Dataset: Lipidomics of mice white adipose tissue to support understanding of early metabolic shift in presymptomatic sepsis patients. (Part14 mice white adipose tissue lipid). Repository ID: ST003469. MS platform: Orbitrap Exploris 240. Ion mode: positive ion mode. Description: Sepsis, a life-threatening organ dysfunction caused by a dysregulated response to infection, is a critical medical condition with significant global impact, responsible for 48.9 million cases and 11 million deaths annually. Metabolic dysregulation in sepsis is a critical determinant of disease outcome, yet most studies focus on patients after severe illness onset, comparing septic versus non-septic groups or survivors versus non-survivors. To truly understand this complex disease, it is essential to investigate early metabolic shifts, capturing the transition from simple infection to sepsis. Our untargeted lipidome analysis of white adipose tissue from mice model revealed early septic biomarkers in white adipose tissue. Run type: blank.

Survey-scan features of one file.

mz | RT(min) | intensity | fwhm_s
241.215 | 0.54 | 2.1e6 | 3
243.183 | 0.55 | 1.8e7 | 3
384.772 | 0.55 | 1.1e7 | 3
485.358 | 0.55 | 1.0e7 | 3
202.180 | 0.56 | 2.8e7 | 3
316.212 | 0.57 | 3.5e7 | 3
283.175 | 0.57 | 4.1e6 | 3
344.228 | 0.57 | 2.2e6 | 3
599.390 | 0.59 | 1.0e7 | 3
300.199 | 0.59 | 5.0e6 | 3
239.149 | 0.59 | 2.5e6 | 4
441.788 | 0.61 | 5.0e6 | 3
882.569 | 0.61 | 2.0e6 | 3
430.244 | 0.63 | 9.7e6 | 4
583.377 | 0.63 | 2.4e6 | 3
219.174 | 0.66 | 2.3e6 | 5
367.269 | 0.66 | 2.2e6 | 5
713.422 | 0.66 | 2.0e6 | 5
228.196 | 0.69 | 2.2e6 | 6
449.349 | 0.73 | 2.1e7 | 3
393.286 | 0.73 | 8.0e6 | 3
376.259 | 0.73 | 7.3e6 | 3
460.269 | 0.74 | 6.0e7 | 4
474.285 | 0.74 | 1.8e7 | 4
437.193 | 0.74 | 2.3e6 | 6
415.211 | 0.75 | 2.0e8 | 3
488.301 | 0.75 | 1.6e8 | 3
432.238 | 0.75 | 6.1e7 | 3
202.078 | 0.75 | 7.2e6 | 3
281.138 | 0.75 | 5.3e6 | 3
458.254 | 0.75 | 5.1e6 | 4
846.443 | 0.75 | 3.3e6 | 3
453.167 | 0.75 | 3.1e6 | 5
397.201 | 0.75 | 3.0e6 | 3
502.316 | 0.75 | 3.0e6 | 3
295.118 | 0.75 | 2.9e6 | 3
736.354 | 0.76 | 3.1e6 | 3
223.064 | 0.76 | 2.8e6 | 5
223.064 | 0.89 | 5.1e6 | 4
297.082 | 1.08 | 6.4e7 | 3
223.064 | 1.08 | 4.5e7 | 3
389.112 | 1.08 | 3.3e7 | 3
299.062 | 1.08 | 2.8e7 | 3
371.101 | 1.08 | 2.1e7 | 3
411.094 | 1.08 | 1.0e7 | 4
434.169 | 1.08 | 8.5e6 | 4
281.051 | 1.08 | 7.1e6 | 3
225.043 | 1.08 | 7.1e6 | 3
427.068 | 1.08 | 6.7e6 | 4
224.062 | 1.08 | 5.3e6 | 3
225.060 | 1.08 | 4.5e6 | 3
355.070 | 1.08 | 4.3e6 | 3
227.022 | 1.08 | 2.3e6 | 3
330.337 | 1.30 | 3.3e6 | 4
449.078 | 1.39 | 2.4e6 | 3
529.399 | 1.41 | 2.1e7 | 4
522.204 | 1.42 | 8.4e6 | 4
301.058 | 1.42 | 6.6e6 | 4
248.059 | 1.42 | 3.4e6 | 4
207.033 | 1.42 | 2.8e6 | 3
494.172 | 1.42 | 2.6e6 | 5
463.130 | 1.43 | 2.6e8 | 4
371.101 | 1.43 | 1.4e8 | 4
297.082 | 1.43 | 1.2e8 | 4
223.064 | 1.43 | 9.9e7 | 4
445.120 | 1.43 | 9.8e7 | 4
480.157 | 1.43 | 5.3e7 | 4
299.062 | 1.43 | 5.0e7 | 4
298.082 | 1.43 | 2.3e7 | 4
485.112 | 1.43 | 1.8e7 | 5
355.070 | 1.43 | 1.8e7 | 4
299.078 | 1.43 | 1.6e7 | 4
501.086 | 1.43 | 1.5e7 | 5
281.051 | 1.43 | 1.4e7 | 4
224.063 | 1.43 | 1.3e7 | 4
225.043 | 1.43 | 1.2e7 | 4
202.078 | 1.43 | 1.2e7 | 3
300.061 | 1.43 | 1.2e7 | 4
225.060 | 1.43 | 9.4e6 | 4
467.126 | 1.43 | 6.5e6 | 4
429.089 | 1.43 | 5.7e6 | 3
227.022 | 1.43 | 4.0e6 | 4
203.086 | 1.43 | 2.8e6 | 3
449.115 | 1.43 | 2.7e6 | 4
508.188 | 1.44 | 5.3e7 | 5
604.363 | 1.44 | 3.8e6 | 3
256.300 | 1.44 | 2.5e6 | 4
523.097 | 1.53 | 3.3e6 | 4
540.124 | 1.53 | 2.4e6 | 4
355.070 | 1.57 | 3.5e6 | 4
654.332 | 1.57 | 2.7e6 | 3
358.368 | 1.83 | 4.3e6 | 4
382.368 | 1.83 | 2.4e6 | 4
523.097 | 1.88 | 3.8e6 | 4
523.097 | 1.98 | 2.1e6 | 3
582.207 | 2.00 | 7.3e7 | 5
560.132 | 2.00 | 9.1e6 | 4
298.347 | 2.00 | 6.4e6 | 4
227.022 | 2.00 | 3.9e6 | 4
225.061 | 2.00 | 2.8e6 | 5
248.059 | 2.00 | 2.7e6 | 5
569.192 | 2.00 | 2.1e6 | 5
554.176 | 2.02 | 6.5e8 | 5
371.101 | 2.02 | 6.1e8 | 4
537.149 | 2.02 | 1.6e8 | 5
519.139 | 2.02 | 6.0e7 | 4
355.070 | 2.02 | 5.4e7 | 4
223.064 | 2.02 | 3.2e7 | 5
202.078 | 2.02 | 1.9e7 | 5
596.223 | 2.02 | 1.5e7 | 5
575.105 | 2.02 | 1.4e7 | 5
559.131 | 2.02 | 1.4e7 | 5
445.120 | 2.02 | 9.2e6 | 5
225.043 | 2.02 | 9.0e6 | 4
297.082 | 2.02 | 8.8e6 | 5
299.062 | 2.02 | 8.7e6 | 4
315.093 | 2.02 | 7.9e6 | 5
375.094 | 2.02 | 7.5e6 | 5
224.063 | 2.02 | 4.0e6 | 5
568.191 | 2.02 | 3.1e6 | 6
503.108 | 2.02 | 3.0e6 | 4
285.009 | 2.02 | 2.9e6 | 3
203.086 | 2.03 | 4.0e6 | 5
281.053 | 2.03 | 3.9e6 | 5
284.331 | 2.06 | 9.3e6 | 4
745.514 | 2.17 | 9.0e6 | 4
515.396 | 2.17 | 7.1e6 | 3
415.237 | 2.17 | 5.1e6 | 5
713.512 | 2.17 | 3.1e6 | 4
714.473 | 2.17 | 2.4e6 | 5
686.574 | 2.18 | 1.5e7 | 6
353.266 | 2.18 | 1.4e7 | 3
685.578 | 2.18 | 3.3e6 | 6
707.503 | 2.18 | 3.3e6 | 7
313.274 | 2.18 | 2.3e6 | 4
690.533 | 2.19 | 3.0e6 | 7
691.530 | 2.20 | 1.3e7 | 7
228.196 | 2.22 | 2.7e6 | 3
714.606 | 2.22 | 2.2e6 | 3
431.384 | 2.23 | 2.6e6 | 3
371.101 | 2.25 | 4.2e7 | 5
355.070 | 2.25 | 6.7e6 | 5
440.410 | 2.26 | 8.8e7 | 4
540.124 | 2.29 | 3.0e6 | 5
523.097 | 2.29 | 2.4e6 | 5
519.139 | 2.36 | 2.3e6 | 5
429.089 | 2.43 | 5.0e6 | 4
582.207 | 2.43 | 2.6e6 | 4
447.099 | 2.43 | 2.3e6 | 4
469.081 | 2.60 | 2.6e6 | 4
447.099 | 2.60 | 2.5e6 | 4
224.062 | 2.92 | 1.3e7 | 5
633.150 | 2.92 | 8.1e6 | 6
429.089 | 2.92 | 3.9e6 | 5
207.033 | 2.92 | 2.4e6 | 5
628.195 | 2.93 | 1.5e9 | 5
371.101 | 2.93 | 1.5e8 | 5
223.064 | 2.93 | 9.7e7 | 5
611.168 | 2.93 | 6.9e7 | 5
445.120 | 2.93 | 5.0e7 | 5
593.158 | 2.93 | 4.0e7 | 5
355.070 | 2.93 | 2.7e7 | 5
649.124 | 2.93 | 1.7e7 | 5
241.074 | 2.93 | 7.0e6 | 5
225.043 | 2.93 | 6.3e6 | 5
684.257 | 2.93 | 5.9e6 | 5
297.082 | 2.93 | 4.6e6 | 5
630.125 | 2.93 | 3.0e6 | 7
359.028 | 2.93 | 2.2e6 | 5
577.126 | 2.93 | 2.2e6 | 5
227.022 | 2.93 | 2.2e6 | 5
656.226 | 2.94 | 6.6e7 | 6
202.078 | 2.94 | 4.0e7 | 3
670.242 | 2.94 | 1.4e7 | 6
225.060 | 2.94 | 1.1e7 | 5
389.112 | 2.94 | 9.5e6 | 5
203.086 | 2.94 | 9.1e6 | 4
299.061 | 2.94 | 5.2e6 | 5
642.210 | 2.94 | 3.9e6 | 6
285.010 | 2.94 | 3.6e6 | 4
268.979 | 2.95 | 2.6e6 | 3
655.206 | 2.95 | 2.3e6 | 6
686.256 | 2.96 | 2.2e6 | 6
770.668 | 3.11 | 2.2e6 | 3
741.640 | 3.14 | 3.5e6 | 6
381.298 | 3.15 | 4.1e7 | 3
742.637 | 3.15 | 1.7e7 | 5
747.592 | 3.15 | 1.1e7 | 6
801.576 | 3.15 | 9.1e6 | 4
557.443 | 3.15 | 8.0e6 | 3
739.606 | 3.15 | 6.9e6 | 4
443.268 | 3.15 | 3.7e6 | 6
736.598 | 3.15 | 3.4e6 | 3
770.535 | 3.15 | 3.4e6 | 4
359.316 | 3.15 | 3.3e6 | 4
763.565 | 3.15 | 3.2e6 | 6
341.305 | 3.15 | 2.9e6 | 5
769.575 | 3.15 | 2.7e6 | 4
746.595 | 3.15 | 2.6e6 | 6
397.272 | 3.15 | 2.1e6 | 3
818.566 | 3.15 | 2.0e6 | 3
690.140 | 3.17 | 2.4e6 | 3
614.143 | 3.20 | 1.3e7 | 4
593.158 | 3.21 | 2.5e6 | 5
445.120 | 3.23 | 9.0e7 | 4
522.204 | 3.23 | 7.5e7 | 4
550.235 | 3.23 | 5.0e6 | 4
429.089 | 3.23 | 4.5e6 | 4
505.178 | 3.23 | 2.7e6 | 3
449.115 | 3.23 | 2.2e6 | 4
630.172 | 3.24 | 3.1e6 | 3
582.207 | 3.26 | 2.6e6 | 4
554.176 | 3.27 | 1.4e7 | 4
519.139 | 3.27 | 9.2e6 | 4
447.099 | 3.27 | 3.0e6 | 4
468.441 | 3.28 | 5.1e7 | 4
503.108 | 3.28 | 3.0e6 | 4
521.117 | 3.29 | 3.1e6 | 3
611.168 | 3.29 | 3.1e6 | 4
656.226 | 3.30 | 3.1e6 | 5
371.101 | 3.43 | 2.0e7 | 4
478.178 | 3.43 | 1.7e7 | 3
297.082 | 3.43 | 3.3e6 | 4
355.070 | 3.43 | 2.3e6 | 4
593.158 | 3.44 | 3.5e6 | 3
431.068 | 3.44 | 3.1e6 | 3
538.145 | 3.45 | 7.3e6 | 3
656.226 | 3.45 | 4.9e6 | 4
362.298 | 3.45 | 4.0e6 | 4
723.588 | 3.45 | 4.0e6 | 4
521.118 | 3.45 | 3.5e6 | 4
630.172 | 3.46 | 1.6e7 | 4
658.203 | 3.46 | 1.1e7 | 3
595.135 | 3.46 | 3.9e6 | 4
635.128 | 3.46 | 2.6e6 | 4
672.219 | 3.46 | 2.5e6 | 4
538.144 | 3.57 | 1.2e8 | 3
521.118 | 3.57 | 9.8e7 | 3
566.176 | 3.57 | 8.4e6 | 4
299.062 | 3.57 | 4.5e6 | 4
580.192 | 3.57 | 2.8e6 | 4
223.064 | 3.57 | 2.0e6 | 5
202.078 | 3.58 | 3.2e6 | 4
478.178 | 3.62 | 2.5e6 | 4
355.070 | 3.62 | 2.2e6 | 4
723.588 | 3.63 | 3.7e6 | 5
362.298 | 3.63 | 2.0e6 | 4
759.277 | 3.73 | 1.7e7 | 5
667.176 | 3.74 | 3.6e7 | 4
685.187 | 3.74 | 2.6e7 | 4
723.142 | 3.74 | 1.4e7 | 6
315.093 | 3.74 | 1.1e7 | 5
297.082 | 3.74 | 7.0e6 | 5
709.168 | 3.74 | 5.0e6 | 5
464.131 | 3.74 | 3.8e6 | 5
702.214 | 3.75 | 2.0e9 | 5
730.245 | 3.75 | 8.9e7 | 5
202.078 | 3.75 | 4.1e7 | 4
445.120 | 3.75 | 3.0e7 | 4
371.101 | 3.75 | 2.8e7 | 4
744.261 | 3.75 | 1.8e7 | 5
223.064 | 3.75 | 1.4e7 | 5
355.070 | 3.75 | 1.3e7 | 4
429.089 | 3.75 | 1.2e7 | 3
724.143 | 3.75 | 1.1e7 | 5
203.086 | 3.75 | 1.0e7 | 5
703.150 | 3.75 | 9.3e6 | 5
707.169 | 3.75 | 7.7e6 | 5
708.169 | 3.75 | 6.5e6 | 4
359.028 | 3.75 | 6.0e6 | 4
299.062 | 3.75 | 5.8e6 | 4
716.229 | 3.75 | 5.1e6 | 5
225.043 | 3.75 | 4.6e6 | 3
519.139 | 3.75 | 4.1e6 | 4
227.452 | 3.75 | 3.3e6 | 5
729.224 | 3.75 | 2.9e6 | 5
285.010 | 3.75 | 2.5e6 | 4
718.230 | 3.75 | 2.0e6 | 5
758.276 | 3.76 | 2.6e7 | 5
725.142 | 3.76 | 1.0e7 | 5
761.274 | 3.76 | 5.9e6 | 5
463.131 | 3.76 | 5.7e6 | 5
268.978 | 3.76 | 2.5e6 | 5
593.158 | 3.77 | 1.4e7 | 5
628.195 | 3.78 | 8.7e6 | 7
521.118 | 3.80 | 2.2e6 | 4
656.226 | 3.80 | 2.1e6 | 3
338.342 | 3.92 | 5.3e6 | 4
340.394 | 3.92 | 2.4e6 | 5
675.677 | 3.92 | 2.1e6 | 3
688.162 | 3.95 | 1.1e7 | 5
732.223 | 4.03 | 3.0e6 | 5
669.154 | 4.03 | 2.1e6 | 4
667.177 | 4.11 | 1.2e7 | 4
595.137 | 4.11 | 3.2e6 | 4
730.245 | 4.12 | 3.8e6 | 4
596.223 | 4.15 | 2.2e8 | 4
519.139 | 4.15 | 3.1e7 | 4
624.255 | 4.15 | 8.2e6 | 4
202.078 | 4.15 | 3.5e6 | 5
503.107 | 4.15 | 2.1e6 | 4
503.887 | 4.18 | 3.2e6 | 5
642.211 | 4.20 | 2.2e6 | 5
762.180 | 4.35 | 3.2e7 | 7
822.147 | 4.37 | 2.0e6 | 5
790.212 | 4.38 | 3.1e6 | 7
667.177 | 4.42 | 2.4e6 | 5
552.197 | 4.46 | 4.8e7 | 4
371.101 | 4.46 | 1.0e7 | 5
445.120 | 4.46 | 3.9e6 | 5
801.552 | 4.51 | 8.0e6 | 5
822.482 | 4.51 | 5.3e6 | 5
829.584 | 4.51 | 2.8e6 | 4
751.619 | 4.55 | 2.0e6 | 4
376.313 | 4.55 | 2.0e6 | 5
612.163 | 4.56 | 2.2e8 | 4
595.137 | 4.56 | 1.2e7 | 4
640.195 | 4.56 | 5.9e6 | 5
202.078 | 4.56 | 3.0e6 | 5
299.062 | 4.56 | 2.0e6 | 5
554.442 | 4.60 | 4.2e6 | 4
552.197 | 4.71 | 2.2e7 | 5
447.117 | 4.72 | 2.2e6 | 7
804.264 | 4.74 | 5.3e7 | 7
818.281 | 4.74 | 1.5e7 | 6
820.281 | 4.74 | 9.7e6 | 6
445.120 | 4.74 | 8.8e6 | 7
299.062 | 4.74 | 6.8e6 | 5
777.160 | 4.74 | 5.7e6 | 5
817.259 | 4.74 | 3.2e6 | 5
225.043 | 4.74 | 3.2e6 | 5
297.082 | 4.74 | 2.7e6 | 5
223.064 | 4.74 | 2.7e6 | 5
761.209 | 4.74 | 2.4e6 | 5
776.232 | 4.76 | 1.8e9 | 6
832.295 | 4.76 | 4.2e7 | 5
202.078 | 4.76 | 3.0e7 | 5
741.195 | 4.76 | 2.9e7 | 5
777.138 | 4.76 | 9.9e6 | 5
371.101 | 4.76 | 9.4e6 | 6
781.186 | 4.76 | 8.8e6 | 5
203.086 | 4.76 | 8.5e6 | 5
355.070 | 4.76 | 8.4e6 | 6
777.307 | 4.76 | 7.3e6 | 5
446.121 | 4.76 | 4.3e6 | 6
389.112 | 4.76 | 4.3e6 | 5
429.089 | 4.76 | 4.0e6 | 5
503.107 | 4.76 | 2.9e6 | 5
519.139 | 4.76 | 2.5e6 | 6
285.010 | 4.76 | 2.5e6 | 5
791.248 | 4.76 | 2.3e6 | 7
359.028 | 4.77 | 4.4e6 | 5
268.978 | 4.77 | 2.6e6 | 5
797.161 | 4.78 | 1.4e7 | 7
819.283 | 4.78 | 1.1e7 | 6
803.245 | 4.78 | 3.4e6 | 6
726.530 | 4.79 | 7.2e6 | 5
790.248 | 4.79 | 3.1e6 | 7
822.277 | 4.79 | 2.7e6 | 6
670.468 | 4.80 | 4.6e6 | 5
552.197 | 4.85 | 1.0e7 | 5
762.180 | 4.92 | 5.9e7 | 5
790.211 | 4.92 | 3.4e6 | 5
745.154 | 4.92 | 2.7e6 | 5
836.199 | 4.96 | 3.1e6 | 5
519.139 | 5.01 | 2.3e6 | 5
686.182 | 5.26 | 4.9e6 | 5
762.180 | 5.29 | 4.5e7 | 5
790.211 | 5.29 | 1.3e7 | 5
804.226 | 5.30 | 4.2e6 | 5
783.110 | 5.30 | 3.5e6 | 5
767.135 | 5.30 | 2.8e6 | 5
593.158 | 5.41 | 7.3e6 | 5
913.198 | 5.41 | 4.0e6 | 5
355.070 | 5.41 | 2.1e6 | 5
670.242 | 5.42 | 2.4e8 | 5
698.274 | 5.42 | 1.0e7 | 5
912.197 | 5.42 | 4.2e6 | 6
202.078 | 5.42 | 3.2e6 | 6
762.180 | 5.56 | 8.7e6 | 6
790.212 | 5.56 | 4.4e6 | 5
912.197 | 5.66 | 4.8e6 | 7
686.182 | 5.74 | 1.3e8 | 5
742.245 | 5.74 | 1.2e7 | 6
714.214 | 5.75 | 2.9e6 | 6
202.078 | 5.75 | 2.1e6 | 7
836.199 | 5.76 | 4.9e6 | 6
912.197 | 5.84 | 1.0e7 | 7
968.260 | 5.84 | 3.3e6 | 7
940.229 | 5.84 | 2.8e6 | 7
626.215 | 5.87 | 7.1e7 | 5
371.101 | 5.87 | 4.0e6 | 7
654.247 | 5.88 | 2.8e6 | 5
762.180 | 5.96 | 8.5e6 | 6
593.158 | 5.98 | 4.4e6 | 6
702.214 | 6.08 | 7.7e6 | 5
685.187 | 6.08 | 4.3e6 | 5
686.186 | 6.08 | 3.5e6 | 5
595.136 | 6.08 | 2.7e6 | 5
687.184 | 6.08 | 2.7e6 | 7
